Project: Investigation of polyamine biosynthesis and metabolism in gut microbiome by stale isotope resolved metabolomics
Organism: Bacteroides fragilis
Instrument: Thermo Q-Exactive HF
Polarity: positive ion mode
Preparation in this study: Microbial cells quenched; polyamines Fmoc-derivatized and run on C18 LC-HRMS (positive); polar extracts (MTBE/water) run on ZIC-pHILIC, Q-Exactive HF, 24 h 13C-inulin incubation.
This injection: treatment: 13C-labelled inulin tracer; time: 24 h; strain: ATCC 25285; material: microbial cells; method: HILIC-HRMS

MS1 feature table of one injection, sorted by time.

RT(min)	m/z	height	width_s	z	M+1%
5.13	221.092	5.0e5	16	-	-
5.13	251.114	2.8e5	12	-	-
5.14	132.093	3.0e5	9	-	-
5.16	132.111	2.8e5	7	-	-
5.17	60.056	2.6e6	5	-	-
5.17	348.176	8.8e5	39	-	-
5.17	114.092	6.2e5	64	-	-
5.17	165.938	4.3e5	7	-	-
5.17	131.997	3.5e5	6	-	-
5.17	250.105	3.3e5	14	-	-
5.17	126.055	3.0e5	5	-	-
5.17	166.236	2.9e5	4	-	-
5.19	323.145	5.9e5	22	1	19
5.19	397.390	5.8e5	28	-	-
5.19	194.084	5.6e5	57	-	-
5.19	474.380	2.8e5	12	-	-
5.20	60.056	2.4e6	4	-	-
5.20	139.050	1.6e6	37	-	-
5.20	166.095	8.9e5	9	-	-
5.20	132.188	4.3e5	4	-	-
5.20	100.040	3.6e5	28	-	-
5.20	165.962	3.1e5	6	-	-
5.21	138.043	3.8e5	13	-	-
5.21	150.112	3.5e5	14	-	-
5.22	74.061	2.1e6	6	-	-
5.22	289.150	8.3e5	35	-	-
5.25	254.124	3.0e5	13	-	-
5.25	127.050	2.8e5	43	-	-
5.25	155.010	2.7e5	31	-	-
5.25	304.027	2.5e5	20	-	-
5.26	219.043	3.0e5	29	-	-
5.27	380.167	3.7e5	13	-	-
5.28	132.092	3.1e5	9	-	-
5.29	60.056	2.5e6	8	-	-
5.29	157.061	9.0e5	20	-	-
5.29	132.107	7.0e5	6	-	-
5.29	366.373	3.4e5	65	-	-
5.29	210.098	3.3e5	13	-	-
5.29	487.251	3.1e5	10	-	-
5.29	133.061	2.8e5	26	-	-
